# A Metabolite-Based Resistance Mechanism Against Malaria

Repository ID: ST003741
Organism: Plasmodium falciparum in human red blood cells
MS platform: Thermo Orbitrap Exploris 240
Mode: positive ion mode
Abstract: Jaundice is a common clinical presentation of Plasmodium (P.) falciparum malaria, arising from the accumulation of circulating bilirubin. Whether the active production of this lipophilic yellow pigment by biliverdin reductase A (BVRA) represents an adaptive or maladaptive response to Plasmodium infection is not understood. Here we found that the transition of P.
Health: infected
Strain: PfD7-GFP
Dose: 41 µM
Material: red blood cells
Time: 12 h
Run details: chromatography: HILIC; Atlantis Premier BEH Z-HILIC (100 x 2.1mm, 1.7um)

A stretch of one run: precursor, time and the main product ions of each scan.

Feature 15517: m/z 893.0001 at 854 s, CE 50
<peaks>
110.071 ; intensité 100,
120.081 ; intensité 30,
129.103 ; intensité 17,
779.164 ; intensité 16,
542.357 ; intensité 16,
140.861 ; intensité 14,
196.166 ; intensité 14
</peaks>

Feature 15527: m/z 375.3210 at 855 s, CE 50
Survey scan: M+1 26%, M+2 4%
<peaks>
62.852 ; intensité 100,
59.102 ; intensité 98,
186.130 ; intensité 97,
71.449 ; intensité 87,
72.727 ; intensité 86
</peaks>

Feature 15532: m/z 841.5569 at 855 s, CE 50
<peaks>
838.251 ; intensité 100,
829.299 ; intensité 97,
610.415 ; intensité 81,
433.838 ; intensité 81,
709.966 ; intensité 79,
420.732 ; intensité 78
</peaks>

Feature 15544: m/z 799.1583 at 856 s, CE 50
<peaks>
2439.387 ; intensité 100,
3976.841 ; intensité 89,
2284.380 ; intensité 81,
1003.585 ; intensité 73,
1792.747 ; intensité 71
</peaks>

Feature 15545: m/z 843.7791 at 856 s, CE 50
<peaks>
110.071 ; intensité 100,
129.103 ; intensité 21,
120.081 ; intensité 18,
93.045 ; intensité 15
</peaks>

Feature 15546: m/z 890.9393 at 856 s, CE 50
<peaks>
509.298 ; intensité 100,
467.188 ; intensité 99,
454.846 ; intensité 98
</peaks>

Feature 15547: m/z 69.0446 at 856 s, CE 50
<peaks>
69.045 ; intensité 100,
46.901 ; intensité 11,
66.494 ; intensité 10,
42.365 ; intensité 10,
42.803 ; intensité 10
</peaks>

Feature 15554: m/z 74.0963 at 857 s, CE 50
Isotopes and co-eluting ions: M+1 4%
<peaks>
74.096 ; intensité 100,
46.065 ; intensité 10
</peaks>

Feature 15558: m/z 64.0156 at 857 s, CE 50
<peaks>
55.764 ; intensité 100,
59.741 ; intensité 94,
40.044 ; intensité 89
</peaks>

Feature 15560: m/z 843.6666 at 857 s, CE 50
<peaks>
836.429 ; intensité 100,
419.616 ; intensité 86,
516.646 ; intensité 86,
683.468 ; intensité 86,
491.540 ; intensité 85,
417.106 ; intensité 84,
529.205 ; intensité 81,
430.140 ; intensité 81,
494.564 ; intensité 80,
424.225 ; intensité 78,
590.721 ; intensité 76,
748.711 ; intensité 75,
460.933 ; intensité 75,
504.135 ; intensité 72
</peaks>

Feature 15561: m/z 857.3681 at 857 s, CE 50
<peaks>
568.323 ; intensité 100,
561.161 ; intensité 100,
428.548 ; intensité 80
</peaks>

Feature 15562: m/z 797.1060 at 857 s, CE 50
<peaks>
493.472 ; intensité 100,
702.906 ; intensité 91,
419.713 ; intensité 78,
575.330 ; intensité 78
</peaks>

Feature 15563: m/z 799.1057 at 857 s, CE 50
<peaks>
578.259 ; intensité 100,
763.411 ; intensité 98
</peaks>

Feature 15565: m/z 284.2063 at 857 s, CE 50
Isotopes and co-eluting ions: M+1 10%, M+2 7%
<peaks>
178.008 ; intensité 100,
83.518 ; intensité 89,
60.140 ; intensité 81,
227.359 ; intensité 80,
65.231 ; intensité 80,
233.555 ; intensité 78,
80.205 ; intensité 74,
131.676 ; intensité 73
</peaks>

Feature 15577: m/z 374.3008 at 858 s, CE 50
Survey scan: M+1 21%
<peaks>
332.203 ; intensité 100,
150.855 ; intensité 96,
80.659 ; intensité 93,
97.226 ; intensité 89,
68.214 ; intensité 87,
74.057 ; intensité 86,
76.547 ; intensité 85
</peaks>

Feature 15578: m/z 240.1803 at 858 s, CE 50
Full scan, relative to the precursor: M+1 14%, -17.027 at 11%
<peaks>
79.843 ; intensité 100,
165.913 ; intensité 94,
135.602 ; intensité 82,
67.897 ; intensité 81
</peaks>

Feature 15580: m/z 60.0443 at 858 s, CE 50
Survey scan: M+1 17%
<peaks>
60.044 ; intensité 100,
43.018 ; intensité 34,
42.034 ; intensité 2
</peaks>

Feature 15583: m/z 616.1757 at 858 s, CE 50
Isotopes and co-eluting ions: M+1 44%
<peaks>
498.153 ; intensité 100,
557.165 ; intensité 84,
616.172 ; intensité 75,
497.145 ; intensité 57,
483.126 ; intensité 24,
440.188 ; intensité 17,
273.872 ; intensité 16,
404.181 ; intensité 16,
117.077 ; intensité 16
</peaks>

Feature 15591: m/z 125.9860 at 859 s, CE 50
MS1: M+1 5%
<peaks>
108.044 ; intensité 100,
51.901 ; intensité 59
</peaks>

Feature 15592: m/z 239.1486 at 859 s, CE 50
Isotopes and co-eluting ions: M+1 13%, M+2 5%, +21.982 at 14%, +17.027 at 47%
<peaks>
89.060 ; intensité 100
</peaks>

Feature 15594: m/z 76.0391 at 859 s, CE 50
<peaks>
76.039 ; intensité 100,
66.191 ; intensité 54,
53.974 ; intensité 41
</peaks>

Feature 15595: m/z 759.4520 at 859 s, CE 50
<peaks>
110.071 ; intensité 100,
86.097 ; intensité 85,
84.081 ; intensité 75,
120.082 ; intensité 39,
321.144 ; intensité 37,
700.179 ; intensité 36,
508.553 ; intensité 35,
376.455 ; intensité 33
</peaks>

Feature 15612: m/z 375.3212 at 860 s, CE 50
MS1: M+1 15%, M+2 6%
<peaks>
120.570 ; intensité 100,
279.860 ; intensité 98,
228.432 ; intensité 91,
52.237 ; intensité 84,
70.770 ; intensité 83,
143.200 ; intensité 79
</peaks>

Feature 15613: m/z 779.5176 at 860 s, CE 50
<peaks>
451.536 ; intensité 100,
446.511 ; intensité 93,
608.568 ; intensité 92,
734.022 ; intensité 88,
670.788 ; intensité 86,
444.728 ; intensité 81,
673.139 ; intensité 76,
465.313 ; intensité 75,
766.522 ; intensité 69,
495.170 ; intensité 67
</peaks>

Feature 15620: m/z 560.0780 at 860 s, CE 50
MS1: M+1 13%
<peaks>
136.061 ; intensité 100,
89.524 ; intensité 13,
59.180 ; intensité 11
</peaks>

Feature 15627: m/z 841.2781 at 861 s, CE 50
<peaks>
1304.708 ; intensité 100,
1706.309 ; intensité 92,
2615.316 ; intensité 90
</peaks>

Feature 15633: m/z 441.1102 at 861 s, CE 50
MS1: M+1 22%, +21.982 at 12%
<peaks>
93.972 ; intensité 100,
376.395 ; intensité 91,
89.913 ; intensité 85,
56.925 ; intensité 81,
308.837 ; intensité 80,
69.948 ; intensité 72
</peaks>

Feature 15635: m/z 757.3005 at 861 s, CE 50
<peaks>
110.071 ; intensité 100,
84.081 ; intensité 88,
117.926 ; intensité 65,
404.472 ; intensité 59,
643.059 ; intensité 50
</peaks>

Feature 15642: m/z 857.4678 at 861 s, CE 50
<peaks>
459.826 ; intensité 100,
783.738 ; intensité 92,
411.896 ; intensité 90,
449.799 ; intensité 87,
506.449 ; intensité 85,
556.110 ; intensité 82,
489.325 ; intensité 81,
425.500 ; intensité 81,
726.962 ; intensité 80,
535.653 ; intensité 79,
813.486 ; intensité 79,
685.616 ; intensité 77,
525.613 ; intensité 76,
471.825 ; intensité 74,
455.239 ; intensité 71
</peaks>

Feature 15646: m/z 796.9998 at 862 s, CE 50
<peaks>
402.596 ; intensité 100
</peaks>
